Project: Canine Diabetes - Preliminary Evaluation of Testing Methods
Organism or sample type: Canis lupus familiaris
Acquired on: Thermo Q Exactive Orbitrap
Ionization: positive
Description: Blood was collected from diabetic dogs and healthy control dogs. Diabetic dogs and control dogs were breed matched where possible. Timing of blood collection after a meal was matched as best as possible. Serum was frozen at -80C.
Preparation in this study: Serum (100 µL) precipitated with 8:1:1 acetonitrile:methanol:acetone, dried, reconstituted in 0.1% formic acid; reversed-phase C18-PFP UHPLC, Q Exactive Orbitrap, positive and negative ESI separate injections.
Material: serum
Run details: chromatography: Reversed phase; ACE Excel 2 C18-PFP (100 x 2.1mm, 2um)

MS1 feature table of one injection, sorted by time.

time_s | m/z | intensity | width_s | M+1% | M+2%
772 | 344.278 | 3.1e5 | 2 | 23 | -
772 | 258.623 | 1.9e5 | 2 | 27 | -
772 | 199.169 | 1.7e5 | 8 | - | -
773 | 89.008 | 4.5e5 | 1 | - | -
773 | 251.164 | 2.4e5 | 2 | 15 | -
773 | 299.218 | 2.1e5 | 3 | 18 | -
773 | 277.236 | 1.8e5 | 2 | - | -
773 | 294.263 | 2.1e5 | 2 | 23 | -
774 | 270.623 | 2.5e5 | 2 | 25 | -
774 | 116.524 | 2.4e5 | 33 | - | -
774 | 279.609 | 1.9e5 | 2 | 29 | -
774 | 92.503 | 1.6e5 | 5 | - | -
775 | 526.292 | 1.9e5 | 2 | 27 | -
775 | 91.008 | 2.1e5 | 13 | - | -
776 | 546.282 | 1.7e5 | 4 | - | -
777 | 281.247 | 6.9e5 | 2 | 20 | -
777 | 219.137 | 5.1e5 | 2 | 27 | -
777 | 228.124 | 4.8e5 | 2 | 25 | -
777 | 339.250 | 2.6e5 | 2 | 19 | -
777 | 227.124 | 1.6e5 | 2 | 27 | -
777 | 317.268 | 4.9e5 | 2 | 22 | -
777 | 185.153 | 2.7e5 | 6 | - | -
777 | 255.192 | 2.3e5 | 3 | - | -
777 | 229.121 | 1.9e5 | 2 | 24 | -
777 | 233.210 | 2.5e5 | 3 | 20 | -
778 | 484.385 | 1.8e5 | 7 | 30 | -
778 | 289.630 | 6.8e5 | 3 | 34 | -
778 | 287.134 | 2.8e5 | 3 | - | -
778 | 287.632 | 6.4e5 | 3 | 31 | -
778 | 84.064 | 5.6e5 | 9 | - | -
778 | 184.073 | 2.3e5 | 3 | - | -
779 | 299.633 | 3.9e5 | 3 | - | -
779 | 300.632 | 1.1e6 | 3 | 33 | -
779 | 566.320 | 9.7e5 | 3 | 34 | -
779 | 291.646 | 1.1e6 | 3 | 32 | -
779 | 301.630 | 4.3e5 | 3 | 34 | -
779 | 233.189 | 3.5e5 | 2 | 18 | -
779 | 299.134 | 1.6e5 | 3 | - | -
779 | 746.483 | 1.1e6 | 3 | 45 | 13
779 | 89.008 | 4.0e5 | 3 | - | -
779 | 568.337 | 2.9e5 | 2 | 30 | 16
780 | 89.507 | 1.2e6 | 2 | - | -
780 | 440.357 | 2.8e5 | 5 | 28 | -
780 | 133.033 | 3.1e5 | 44 | - | -
780 | 89.507 | 1.2e6 | 4 | - | -
780 | 89.008 | 4.9e5 | 1 | - | -
781 | 250.118 | 4.8e5 | 2 | 13 | -
781 | 110.989 | 1.7e5 | 13 | - | -
781 | 84.064 | 4.8e5 | 2 | - | -
782 | 91.504 | 1.1e6 | 34 | - | -
782 | 267.609 | 9.3e5 | 2 | 27 | -
782 | 268.607 | 3.9e5 | 3 | 31 | -
782 | 500.274 | 3.1e5 | 2 | - | -
782 | 259.190 | 2.5e5 | 2 | 16 | -
782 | 258.623 | 9.5e5 | 2 | 25 | -
782 | 89.008 | 5.0e5 | 5 | - | -
782 | 279.136 | 1.9e5 | 2 | - | -
782 | 266.111 | 1.7e5 | 2 | - | -
782 | 270.623 | 5.9e5 | 3 | 31 | -
782 | 266.609 | 4.4e5 | 2 | 26 | -
782 | 526.292 | 3.6e5 | 2 | 30 | -
782 | 280.607 | 2.4e5 | 2 | 31 | -
782 | 524.274 | 1.9e5 | 2 | 28 | -
782 | 279.609 | 6.4e5 | 3 | 28 | -
782 | 278.609 | 2.8e5 | 2 | 33 | -
783 | 396.331 | 3.8e5 | 6 | 23 | -
783 | 197.190 | 2.0e5 | 4 | 13 | -
783 | 140.068 | 1.3e6 | 5 | 6 | -
784 | 165.113 | 1.6e5 | 100 | - | -
784 | 91.008 | 2.0e5 | 9 | - | -
785 | 89.507 | 1.1e6 | 2 | - | -
785 | 209.153 | 8.4e5 | 2 | 16 | -
785 | 357.260 | 2.1e5 | 5 | 20 | -
786 | 104.107 | 7.4e5 | 7 | - | -
786 | 352.307 | 4.2e5 | 5 | 20 | -
786 | 335.278 | 2.3e5 | 6 | - | -
786 | 568.338 | 9.8e5 | 2 | 31 | 8
786 | 299.134 | 4.4e5 | 3 | - | -
786 | 300.134 | 3.4e5 | 3 | - | -
786 | 84.057 | 1.6e5 | 1 | - | -
786 | 301.630 | 1.0e6 | 3 | 33 | -
786 | 567.324 | 4.2e5 | 4 | - | -
786 | 551.813 | 2.3e5 | 3 | - | -
787 | 299.633 | 9.3e5 | 3 | - | -
787 | 566.320 | 1.3e6 | 4 | - | -
787 | 560.298 | 4.7e5 | 3 | 71 | -
787 | 551.313 | 3.4e5 | 3 | - | -
787 | 121.023 | 2.5e5 | 3 | - | -
787 | 559.298 | 2.1e5 | 2 | - | -
787 | 302.630 | 2.1e5 | 3 | - | -
787 | 286.635 | 1.7e5 | 3 | - | -
787 | 561.799 | 1.7e5 | 3 | 53 | -
787 | 280.650 | 2.8e5 | 4 | - | -
787 | 547.299 | 2.5e5 | 3 | 53 | -
787 | 539.813 | 2.5e5 | 3 | 40 | -
787 | 84.058 | 1.9e5 | 3 | - | -
787 | 290.630 | 3.5e5 | 4 | 32 | -
787 | 287.134 | 8.7e5 | 4 | - | -
787 | 120.025 | 7.3e5 | 3 | - | -
787 | 561.297 | 2.8e5 | 3 | 32 | -
787 | 546.799 | 1.7e5 | 2 | - | -
788 | 239.127 | 6.4e5 | 2 | 16 | -
788 | 548.299 | 6.3e5 | 3 | 50 | -
788 | 539.312 | 4.3e5 | 3 | 23 | -
788 | 528.309 | 1.7e5 | 2 | 37 | -
788 | 89.507 | 7.9e5 | 2 | - | -
788 | 197.153 | 1.8e5 | 3 | 10 | -
788 | 89.008 | 3.5e5 | 1 | - | -
788 | 295.190 | 3.0e5 | 3 | 20 | -
789 | 91.008 | 1.6e5 | 1 | - | -
789 | 308.279 | 3.8e5 | 4 | 20 | -
789 | 263.200 | 2.6e5 | 2 | - | -
789 | 291.252 | 2.4e5 | 10 | 22 | -
789 | 431.315 | 1.9e5 | 2 | 34 | -
790 | 228.268 | 5.3e5 | 6 | - | -
791 | 279.231 | 2.4e5 | 3 | 23 | -
791 | 140.068 | 1.2e6 | 12 | - | -
791 | 297.242 | 3.3e5 | 2 | 21 | -
791 | 440.357 | 1.6e5 | 3 | 27 | -
792 | 89.507 | 1.3e6 | 6 | - | -
792 | 89.008 | 5.4e5 | 4 | - | -
792 | 104.030 | 4.5e5 | 22 | - | -
792 | 111.050 | 2.0e5 | 2 | - | -
792 | 92.503 | 1.9e5 | 4 | - | -
792 | 570.354 | 5.1e5 | 3 | 35 | -
792 | 91.008 | 2.2e5 | 2 | - | -
792 | 82.022 | 1.6e5 | 6 | - | -
792 | 193.504 | 1.6e5 | 21 | - | -
792 | 111.519 | 5.2e5 | 77 | - | -
793 | 123.049 | 3.8e5 | 23 | - | -
793 | 199.169 | 3.8e5 | 3 | 15 | -
793 | 313.234 | 2.6e5 | 7 | 21 | -
793 | 109.023 | 7.2e5 | 24 | - | -
793 | 84.064 | 4.0e5 | 1 | - | -
793 | 110.989 | 2.1e5 | 7 | - | -
793 | 99.014 | 1.8e5 | 15 | - | -
793 | 89.008 | 5.3e5 | 2 | - | -
793 | 102.532 | 2.6e5 | 23 | - | -
793 | 91.027 | 2.0e5 | 22 | - | -
793 | 70.012 | 1.7e5 | 18 | - | -
794 | 396.331 | 2.3e5 | 3 | 22 | -
795 | 91.008 | 2.1e5 | 2 | - | -
795 | 454.292 | 3.7e5 | 2 | 25 | -
795 | 508.339 | 5.5e5 | 4 | 30 | 6
795 | 528.307 | 4.4e5 | 2 | 31 | 16
796 | 89.507 | 1.2e6 | 7 | - | -
796 | 255.231 | 7.7e5 | 2 | 16 | -
796 | 273.241 | 2.1e5 | 2 | 28 | -
797 | 91.008 | 2.6e5 | 4 | - | -
797 | 89.008 | 4.9e5 | 3 | - | -
798 | 116.524 | 2.6e5 | 23 | - | -
798 | 89.008 | 5.0e5 | 1 | - | -
798 | 352.306 | 1.9e5 | 3 | 25 | -
799 | 302.304 | 7.2e5 | 3 | 20 | -
799 | 546.354 | 8.6e5 | 3 | 30 | 7
799 | 313.640 | 3.3e5 | 3 | 36 | -
799 | 304.654 | 2.2e5 | 2 | 37 | -
800 | 91.008 | 2.2e5 | 2 | - | -
800 | 313.235 | 1.9e5 | 7 | 20 | -
800 | 592.336 | 2.2e5 | 3 | 34 | -
800 | 308.279 | 2.4e5 | 4 | 18 | -
801 | 92.503 | 2.0e5 | 1 | - | -
801 | 530.323 | 1.7e5 | 3 | 31 | -
801 | 291.252 | 1.6e5 | 4 | 25 | -
801 | 267.171 | 2.5e5 | 2 | 19 | -
801 | 317.659 | 4.0e5 | 3 | 38 | -
802 | 298.143 | 5.5e5 | 3 | 35 | -
802 | 296.146 | 5.4e5 | 3 | - | -
802 | 89.008 | 4.8e5 | 1 | - | -
802 | 184.073 | 2.3e5 | 4 | - | -
802 | 318.657 | 1.7e5 | 3 | 38 | -
802 | 297.146 | 1.3e6 | 3 | 31 | -
802 | 288.159 | 7.5e5 | 3 | 32 | -
802 | 295.647 | 2.4e5 | 3 | - | -
802 | 504.307 | 3.1e5 | 2 | 32 | -
802 | 267.646 | 2.4e5 | 3 | - | -
802 | 296.647 | 1.7e5 | 3 | - | -
803 | 370.294 | 8.4e5 | 3 | 24 | 4
803 | 258.278 | 1.8e5 | 3 | 20 | -
803 | 167.070 | 1.1e6 | 3 | 10 | -
803 | 92.503 | 1.9e5 | 3 | - | -
804 | 295.226 | 1.9e5 | 2 | 22 | -
804 | 91.504 | 1.3e6 | 27 | - | -
804 | 89.507 | 1.2e6 | 4 | - | -
804 | 94.045 | 4.7e5 | 4 | - | -
804 | 110.990 | 2.1e5 | 6 | - | -
805 | 89.008 | 5.0e5 | 3 | - | -
806 | 89.507 | 1.2e6 | 4 | - | -
806 | 89.008 | 5.5e5 | 2 | - | -
806 | 352.289 | 2.9e5 | 18 | 16 | 16
806 | 296.635 | 2.0e5 | 2 | - | -
806 | 267.136 | 1.6e5 | 2 | - | -
806 | 111.051 | 2.2e5 | 7 | - | -
806 | 396.331 | 2.0e5 | 2 | 19 | -
806 | 91.008 | 2.2e5 | 4 | - | -
806 | 124.087 | 1.1e6 | 157 | - | -
806 | 167.998 | 1.7e5 | 82 | - | -
807 | 292.654 | 4.1e5 | 3 | 29 | -
807 | 480.308 | 4.0e5 | 3 | 26 | -
808 | 301.640 | 8.4e5 | 3 | 29 | -
